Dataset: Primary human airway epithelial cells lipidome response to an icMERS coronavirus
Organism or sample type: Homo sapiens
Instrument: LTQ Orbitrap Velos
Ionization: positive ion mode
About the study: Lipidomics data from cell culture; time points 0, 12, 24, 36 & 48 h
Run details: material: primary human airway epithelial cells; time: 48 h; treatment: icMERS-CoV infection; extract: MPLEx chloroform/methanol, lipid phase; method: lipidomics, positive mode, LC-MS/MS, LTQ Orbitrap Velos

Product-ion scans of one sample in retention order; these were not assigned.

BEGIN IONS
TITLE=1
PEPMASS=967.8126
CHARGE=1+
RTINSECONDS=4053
685.632 100
949.970 11
949.012 5
950.947 5
686.430 4
END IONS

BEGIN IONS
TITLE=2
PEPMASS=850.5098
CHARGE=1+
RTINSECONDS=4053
184.072 100
274.967 42
283.262 32
576.502 29
255.230 18
791.587 13
146.981 9
152.008 7
521.369 6
791.226 6
402.881 6
295.228 6
268.252 5
597.673 5
101.864 5
732.591 5
104.923 5
402.925 5
113.027 5
END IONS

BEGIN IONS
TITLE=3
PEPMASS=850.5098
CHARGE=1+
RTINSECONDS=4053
576.625 100
832.986 58
791.733 49
832.055 19
833.774 17
818.818 15
790.781 14
794.657 13
577.637 12
807.381 12
575.464 10
624.871 10
184.080 10
524.561 9
283.297 9
567.623 8
792.798 8
814.890 8
733.786 7
549.651 7
551.579 7
709.781 7
763.514 6
579.655 6
540.547 5
726.848 5
369.181 5
808.127 5
END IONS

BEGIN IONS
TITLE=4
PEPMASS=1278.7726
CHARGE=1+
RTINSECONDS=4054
1262.268 100
675.646 75
676.613 71
669.603 63
653.677 60
703.729 60
695.710 56
1261.423 53
719.689 48
677.643 47
891.950 45
667.581 39
1220.010 38
620.548 33
882.088 30
702.613 30
1027.958 29
1017.646 28
674.624 28
1058.090 27
1192.709 25
745.643 24
1248.479 23
623.521 22
1180.653 22
914.871 22
887.844 22
484.348 21
END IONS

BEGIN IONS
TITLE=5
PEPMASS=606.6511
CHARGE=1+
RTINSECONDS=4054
588.724 100
578.707 34
265.316 26
548.671 25
END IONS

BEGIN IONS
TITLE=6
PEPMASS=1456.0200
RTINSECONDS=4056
879.635 100
878.620 88
853.598 77
852.633 69
578.675 52
851.703 50
604.589 39
850.838 29
605.574 25
877.784 24
577.746 17
579.665 16
859.883 16
881.632 16
849.652 15
1438.342 15
575.479 8
606.611 8
880.704 8
603.687 7
825.638 7
1437.284 7
1281.124 6
1261.927 6
557.438 6
892.729 6
834.692 6
576.517 5
END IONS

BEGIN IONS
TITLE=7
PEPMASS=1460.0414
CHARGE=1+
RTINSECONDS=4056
861.655 100
887.718 96
875.709 72
1444.911 64
1443.807 62
576.671 58
1402.492 57
849.593 44
859.747 43
557.626 42
887.067 37
873.808 36
601.739 35
863.651 34
575.326 32
1431.855 31
996.026 31
526.622 30
1037.006 30
858.908 29
1296.398 27
869.810 26
903.798 26
833.569 24
1278.843 24
1430.109 24
1105.827 22
877.621 22
END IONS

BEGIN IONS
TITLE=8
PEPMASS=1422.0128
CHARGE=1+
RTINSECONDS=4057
849.530 100
848.550 86
875.753 69
876.725 68
850.547 64
575.857 60
847.676 46
822.278 42
574.657 37
1404.933 32
573.620 31
602.740 25
1365.246 24
878.612 21
822.936 21
823.838 18
547.652 16
1004.920 16
1363.270 15
819.966 15
1084.798 15
820.956 15
580.440 13
1405.607 13
688.612 12
1347.501 12
562.704 12
1337.511 11
END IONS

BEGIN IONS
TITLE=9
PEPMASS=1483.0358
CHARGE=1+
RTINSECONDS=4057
879.697 100
880.714 70
878.711 46
604.655 37
881.647 31
605.664 28
603.749 14
1466.340 13
863.659 9
606.699 9
862.626 9
894.820 8
907.783 7
891.725 7
607.748 6
1467.812 6
852.682 6
1269.270 5
1343.643 5
1063.151 5
982.254 5
1048.051 4
877.759 4
909.683 4
1448.748 4
883.830 4
1410.370 4
783.979 4
END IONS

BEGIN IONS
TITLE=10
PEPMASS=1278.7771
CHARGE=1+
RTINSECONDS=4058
1261.272 100
674.743 90
718.608 89
1260.606 75
676.511 74
692.606 58
673.700 54
668.595 46
666.474 45
675.726 43
672.752 40
702.671 37
716.702 35
717.652 33
1217.398 31
1079.897 28
1247.221 28
753.213 26
690.731 25
700.524 25
678.578 24
1244.367 24
617.639 23
708.534 23
695.700 23
616.862 22
1175.842 22
652.747 22
END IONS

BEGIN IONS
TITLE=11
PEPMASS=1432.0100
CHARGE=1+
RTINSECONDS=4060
1372.198 100
1414.336 79
1230.896 64
600.247 48
859.704 47
867.700 39
608.573 38
578.012 34
1374.641 34
659.371 31
803.028 31
845.873 31
853.687 29
1286.720 29
846.688 29
885.911 28
856.667 28
830.729 28
696.757 27
760.606 27
1162.460 26
581.845 25
1221.844 23
1152.344 22
854.575 21
1207.845 20
606.703 20
857.395 19
END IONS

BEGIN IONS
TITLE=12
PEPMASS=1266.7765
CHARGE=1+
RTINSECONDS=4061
665.599 100
1095.011 59
692.566 52
664.570 48
562.578 43
1093.575 41
429.469 39
325.242 38
663.729 35
533.815 35
340.326 34
415.422 31
1207.895 30
654.625 27
405.745 27
573.666 26
570.991 26
990.796 26
1000.920 25
600.553 24
351.398 24
680.657 23
718.701 22
741.892 22
1249.458 21
534.558 20
1250.425 20
604.756 20
END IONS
